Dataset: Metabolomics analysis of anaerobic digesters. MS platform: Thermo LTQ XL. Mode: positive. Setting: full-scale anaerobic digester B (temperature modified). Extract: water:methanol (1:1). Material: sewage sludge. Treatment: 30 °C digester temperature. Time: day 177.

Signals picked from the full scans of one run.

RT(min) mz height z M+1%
15.96 192.141 6.3e4 - -
15.96 200.018 3.0e4 - -
15.96 98.975 2.4e4 - -
15.96 257.967 9.3e3 - -
15.96 223.010 8.9e3 - -
15.96 309.098 8.0e3 - -
15.96 83.060 7.5e3 - -
15.97 326.067 2.2e4 - -
15.97 325.072 2.0e4 - -
15.97 268.097 1.9e4 - -
15.97 358.367 1.2e4 - -
15.97 158.001 1.1e4 - -
15.97 320.978 9.4e3 - -
15.97 218.974 9.2e3 - -
15.97 306.264 8.9e3 - -
15.99 146.099 1.0e4 - -
15.99 572.941 8.8e3 - -
16.00 523.302 2.4e4 - -
16.00 279.159 2.1e4 - -
16.00 131.162 1.4e4 - -
16.00 153.089 9.2e3 - -
16.02 158.986 2.0e4 - -
16.02 124.095 2.0e4 - -
16.02 243.287 1.2e4 - -
16.02 411.321 9.6e3 - -
16.03 267.172 8.3e3 - -
16.05 101.071 5.4e4 - -
16.05 118.086 2.7e4 - -
16.05 159.999 9.3e3 - -
16.06 184.045 2.4e4 - -
16.06 158.983 1.6e4 - -
16.06 261.047 1.2e4 - -
16.09 158.012 1.8e5 - -
16.09 105.042 1.5e4 - -
16.09 193.143 1.1e4 - -
16.09 225.002 8.8e3 - -
16.09 258.972 8.7e3 - -
16.11 165.109 2.1e5 - -
16.11 81.520 1.4e4 - -
16.11 391.284 1.2e4 - -
16.11 60.057 1.1e4 - -
16.12 287.116 7.3e4 1 14
16.12 181.979 1.8e4 - -
16.12 213.934 1.4e4 - -
16.12 200.042 1.2e4 - -
16.12 185.021 9.9e3 - -
16.12 261.131 9.4e3 - -
16.13 200.031 1.3e4 - -
16.13 163.132 8.4e3 - -
16.15 365.157 9.2e3 - -
16.16 60.045 1.4e4 - -
16.18 200.019 3.8e4 - -
16.18 200.019 3.7e4 - -
16.18 61.047 1.3e4 - -
16.19 158.996 3.0e5 - -
16.19 326.066 1.9e4 - -
16.19 309.099 7.5e3 - -
16.21 208.990 1.7e4 - -
16.21 104.106 1.4e4 - -
16.21 139.992 1.3e4 - -
16.21 480.279 1.2e4 - -
16.21 305.157 8.6e3 - -
16.21 65.019 7.6e3 - -
16.22 262.981 1.1e4 - -
16.22 200.042 9.8e3 - -
16.24 166.113 1.4e4 - -
16.24 172.907 9.5e3 - -
16.24 90.525 8.4e3 - -
16.25 136.940 1.4e5 - -
16.25 321.957 1.1e4 - -
16.25 168.122 1.0e4 - -
16.27 218.033 3.3e5 - -
16.27 158.012 1.8e5 - -
16.27 435.250 2.2e4 - -
16.27 176.139 2.1e4 - -
16.27 98.975 1.6e4 - -
16.27 60.057 1.1e4 - -
16.27 303.068 9.9e3 - -
16.27 139.987 8.9e3 - -
16.27 130.059 8.4e3 - -
16.28 87.091 1.3e5 - -
16.28 146.094 1.5e4 - -
16.28 158.986 1.5e4 - -
16.28 207.159 1.3e4 - -
16.28 325.069 1.2e4 - -
16.28 153.090 7.9e3 - -
16.31 146.093 2.6e4 - -
16.31 302.305 1.1e4 - -
16.31 59.073 7.9e3 - -
16.33 114.091 1.5e4 - -
16.33 146.099 1.0e4 - -
16.33 124.095 1.0e4 - -
16.33 159.015 9.9e3 - -
16.33 330.336 9.1e3 - -
16.33 167.110 8.9e3 - -
16.33 358.367 8.4e3 - -
16.34 158.984 2.1e4 - -
16.34 104.107 1.5e4 - -
16.34 139.968 9.0e3 - -
16.36 307.488 1.5e4 - -
16.36 286.106 1.0e4 - -
16.37 182.991 8.6e3 - -
16.37 261.047 8.0e3 - -
16.39 200.019 2.8e4 - -
16.39 197.955 1.2e4 - -
16.39 143.994 8.7e3 - -
16.40 414.321 2.1e4 - -
16.40 567.328 1.5e4 - -
16.42 158.996 2.7e5 1 4
16.42 287.116 8.3e4 - -
16.42 144.982 5.1e4 - -
16.42 256.946 1.1e4 - -
16.42 277.478 1.1e4 - -
16.42 114.892 1.1e4 - -
16.42 227.001 1.0e4 - -
16.43 325.073 1.5e4 - -
16.43 232.929 1.0e4 - -
16.43 212.087 1.0e4 - -
16.43 185.021 8.7e3 - -
16.45 158.985 1.7e4 - -
16.45 259.060 1.4e4 - -
16.45 117.113 1.1e4 - -
16.45 109.076 8.4e3 - -
16.46 164.139 7.6e3 - -
16.49 164.105 4.9e4 - -
16.49 81.987 4.5e4 - -
16.49 98.975 1.7e4 - -
16.49 200.042 1.4e4 - -
16.49 168.122 9.2e3 - -
16.49 239.106 9.2e3 - -
16.52 455.348 1.5e4 - -
16.52 146.099 1.0e4 - -
16.52 157.997 7.9e3 - -
16.54 158.996 2.3e5 - -
16.54 118.086 3.8e4 - -
16.54 112.895 2.2e4 - -
16.54 325.072 1.4e4 - -
16.54 183.975 1.1e4 - -
16.55 458.350 2.0e4 - -
16.55 166.113 1.3e4 - -
16.55 200.032 1.1e4 - -
16.55 200.014 1.1e4 - -
16.57 158.986 1.7e4 - -
16.57 192.052 7.8e3 - -
16.58 159.015 8.4e3 - -
16.60 104.992 1.8e4 - -
16.60 268.103 1.3e4 - -
16.60 262.981 7.7e3 - -
16.61 302.305 9.1e3 - -
16.61 306.264 8.6e3 - -
16.62 164.106 5.9e4 - -
16.62 77.071 2.0e4 - -
16.62 237.944 7.5e3 - -
16.64 287.116 8.2e4 1 11
16.64 114.893 9.0e3 - -
16.65 321.130 9.0e3 - -
16.70 158.985 1.7e4 - -
16.70 502.373 1.7e4 - -
16.70 139.968 8.8e3 - -
16.71 256.939 1.6e4 - -
16.73 225.002 1.2e4 - -
16.73 159.999 1.1e4 - -
16.73 227.001 1.1e4 - -
16.73 163.132 1.0e4 - -
16.73 207.159 9.5e3 - -
16.73 59.047 8.9e3 - -
16.73 200.032 8.8e3 - -
16.76 81.987 4.5e4 - -
16.76 206.991 3.2e4 - -
16.76 200.019 2.8e4 - -
16.76 204.141 1.2e4 - -
16.76 166.115 9.7e3 - -
16.76 572.942 7.8e3 - -
16.77 479.276 3.3e4 - -
16.77 112.896 1.7e4 - -
16.77 124.086 1.5e4 - -
16.77 105.042 1.5e4 - -
16.77 164.079 1.3e4 - -
16.77 177.006 1.1e4 - -
16.77 240.015 1.1e4 - -
16.77 302.305 8.4e3 - -
16.79 219.017 3.7e5 - -
16.79 74.096 1.5e5 - -
16.79 287.116 8.4e4 - -
16.79 242.284 6.0e4 - -
16.79 268.102 1.5e4 - -
16.79 277.477 1.4e4 - -
16.79 165.115 1.2e4 - -
16.79 158.986 1.1e4 - -
16.79 82.970 1.1e4 - -
16.79 261.131 7.8e3 - -
16.80 325.072 2.1e4 - -
16.80 164.140 1.4e4 - -
16.83 268.097 1.8e4 - -
16.85 180.994 1.8e4 - -
16.85 326.066 1.2e4 - -
16.86 118.086 2.1e4 - -
16.86 98.975 2.1e4 - -
16.86 241.528 1.6e4 - -
16.86 117.113 1.6e4 - -
16.86 197.955 9.3e3 - -
16.86 436.254 8.8e3 - -
16.86 100.112 8.8e3 - -
16.86 182.947 8.6e3 - -
16.91 158.996 2.6e5 - -
16.91 165.109 2.2e5 - -
16.91 104.107 1.8e4 - -
16.91 164.102 1.6e4 - -
16.91 256.951 1.4e4 - -
16.91 356.472 8.6e3 - -
16.91 391.224 8.2e3 - -
16.92 130.159 1.5e5 - -
16.92 136.940 1.3e5 - -
16.92 183.061 8.6e3 - -
16.95 223.005 2.3e4 - -
16.95 414.954 1.6e4 - -
16.95 225.002 1.6e4 - -
16.95 146.094 1.4e4 - -
16.95 61.047 1.2e4 - -
16.95 474.975 1.0e4 - -
17.00 180.978 6.9e4 - -
17.00 178.125 2.9e4 - -
17.00 158.000 9.7e3 - -
17.01 165.965 3.3e4 - -
17.01 80.993 9.4e3 - -
17.03 158.996 2.4e5 - -
17.03 176.139 2.5e4 - -
17.03 96.921 1.2e4 - -
17.03 146.099 9.3e3 - -
17.03 200.013 8.1e3 - -
17.04 372.347 8.2e3 - -
17.06 146.980 2.2e4 - -
17.06 77.071 2.2e4 - -
17.06 164.098 1.3e4 - -
17.06 411.320 1.2e4 - -
17.06 164.140 1.2e4 - -
17.06 277.477 1.1e4 - -
17.07 105.042 2.0e4 - -
17.07 98.975 1.9e4 - -
17.07 155.154 1.2e4 - -
17.07 164.124 1.0e4 - -
17.07 182.991 9.7e3 - -
17.07 207.159 8.3e3 - -
17.09 165.109 2.2e5 - -
17.09 287.116 9.1e4 1 15
17.09 306.263 9.7e3 - -
17.10 184.045 2.0e4 - -
17.10 268.103 1.1e4 - -
17.12 64.015 3.9e5 - -
17.12 146.094 1.6e4 - -
17.12 114.091 1.2e4 - -
17.13 325.073 1.9e4 - -
17.13 262.981 1.1e4 - -
17.15 158.985 2.0e4 - -
17.15 131.162 1.2e4 - -
17.15 302.305 9.3e3 - -
17.16 98.975 1.6e4 - -
17.16 139.988 1.2e4 - -
17.16 194.610 1.1e4 - -
17.16 164.122 9.3e3 - -
17.17 59.061 2.9e4 - -
17.17 98.975 1.8e4 - -
17.17 474.974 1.0e4 - -
17.17 168.122 7.7e3 - -
17.17 123.093 7.7e3 - -
17.17 321.130 7.5e3 - -
17.19 164.106 7.0e4 - -
17.19 268.097 2.9e4 - -
17.19 200.018 2.1e4 - -
17.19 261.131 1.0e4 - -
17.20 59.061 2.0e4 - -
17.20 104.106 1.5e4 - -
17.20 180.950 1.0e4 - -
17.22 74.096 1.4e5 - -
17.22 167.963 2.5e4 - -
17.22 59.061 2.3e4 - -
17.22 546.399 1.1e4 - -
17.25 286.119 2.5e4 - -
17.25 124.086 1.2e4 - -
17.25 524.306 8.0e3 - -
17.26 208.990 2.3e4 - -
17.26 112.896 1.6e4 - -
17.26 60.043 1.2e4 - -
17.26 114.892 8.6e3 - -
17.26 183.061 8.2e3 - -
17.28 81.520 1.0e4 - -
17.29 114.091 1.8e4 - -
17.32 164.114 5.6e4 - -
17.32 286.106 1.4e4 - -
17.32 183.975 1.0e4 - -
17.34 59.059 3.1e4 - -
17.34 286.122 1.4e4 - -
17.34 124.095 1.4e4 - -
17.34 358.368 1.2e4 - -
17.34 459.351 8.4e3 - -
17.35 287.116 8.8e4 1 14
17.35 118.086 1.9e4 - -
17.35 200.014 8.4e3 - -
17.38 168.122 8.3e3 - -
17.40 218.996 1.3e4 - -
17.40 256.952 9.8e3 - -
17.40 241.528 9.4e3 - -
17.40 80.993 9.1e3 - -
17.40 256.947 8.5e3 - -
17.41 155.154 1.0e4 - -
17.41 199.180 9.8e3 - -
17.43 326.065 1.6e4 - -
17.43 277.105 9.0e3 - -
17.44 200.031 1.0e4 - -
17.46 200.019 2.9e4 - -
17.46 153.089 1.0e4 - -
17.46 330.336 1.0e4 - -
17.47 325.072 1.7e4 - -
17.49 287.116 9.0e4 - -
17.49 204.994 6.3e4 - -
17.49 411.321 9.2e3 - -
17.49 227.001 7.6e3 - -
17.50 109.076 9.2e3 - -
17.52 165.109 2.7e5 1 7
17.52 158.996 1.8e5 - -
17.52 139.990 1.8e4 - -
17.52 98.975 1.6e4 - -
17.52 268.102 1.5e4 - -
17.52 321.957 1.1e4 - -
17.52 146.099 9.2e3 - -
17.53 306.263 9.3e3 - -
17.55 112.895 2.1e4 - -
17.56 146.980 1.4e4 - -
17.56 220.021 1.1e4 - -
17.58 164.079 1.4e4 - -
17.59 138.938 1.5e4 - -
17.59 158.986 1.4e4 - -
17.61 199.039 1.2e5 - -
17.61 164.120 1.2e4 - -
17.62 567.328 1.1e4 - -
17.62 131.162 8.4e3 - -
17.62 358.367 8.2e3 - -
17.62 415.325 7.9e3 - -
17.62 172.152 7.6e3 - -
17.64 326.065 1.3e4 - -
17.65 158.996 1.4e5 - -
17.65 166.112 1.4e4 - -
17.65 391.284 1.3e4 - -
17.65 193.143 8.8e3 - -
17.67 200.042 1.2e4 - -
17.68 286.105 1.3e4 - -
17.70 59.059 2.9e4 - -
17.70 268.103 1.3e4 - -
17.70 256.949 8.3e3 - -
17.71 185.021 7.6e3 - -
17.73 74.096 1.2e5 - -
17.73 77.071 1.9e4 - -
17.73 277.477 8.1e3 - -
17.74 87.091 1.8e4 - -
17.76 130.158 1.4e5 - -
17.76 164.080 1.2e4 - -
17.77 104.992 8.8e3 - -
17.77 317.989 8.3e3 - -
17.79 164.114 5.8e4 - -
17.79 218.996 2.1e4 - -
17.80 158.996 1.6e5 - -
17.80 358.367 8.1e3 - -
17.80 167.110 8.0e3 - -
17.82 98.975 1.6e4 - -
17.82 165.050 1.2e4 - -
17.82 256.953 9.5e3 - -
17.82 309.097 8.9e3 - -
17.82 202.019 8.4e3 - -
17.82 96.921 8.0e3 - -
17.82 449.216 7.6e3 - -
17.83 377.006 1.0e4 - -
17.83 193.142 9.7e3 - -
17.85 118.086 2.1e4 - -
17.86 165.109 2.3e5 - -
17.86 87.091 1.3e4 - -
17.88 286.119 2.8e4 - -
17.88 325.072 2.0e4 - -
17.88 202.027 1.1e4 - -
17.88 66.149 1.1e4 - -
17.88 267.172 9.6e3 - -
17.88 330.336 9.2e3 - -
17.90 81.520 1.1e4 - -
17.90 83.060 9.6e3 - -
17.93 81.987 3.9e4 - -
17.93 435.250 2.2e4 - -
17.95 268.097 2.1e4 - -
17.95 384.082 1.8e4 - -
17.95 164.049 1.5e4 - -
17.95 207.159 1.0e4 - -
17.95 168.122 7.5e3 - -
17.96 181.028 3.8e5 - -
17.96 98.975 1.8e4 - -
17.96 82.970 1.1e4 - -
17.96 69.044 9.9e3 - -
17.96 183.061 7.6e3 - -
17.98 183.047 2.2e4 - -
17.98 105.042 1.6e4 - -
17.99 164.103 2.2e4 - -
17.99 117.113 1.3e4 - -
17.99 114.892 9.6e3 - -
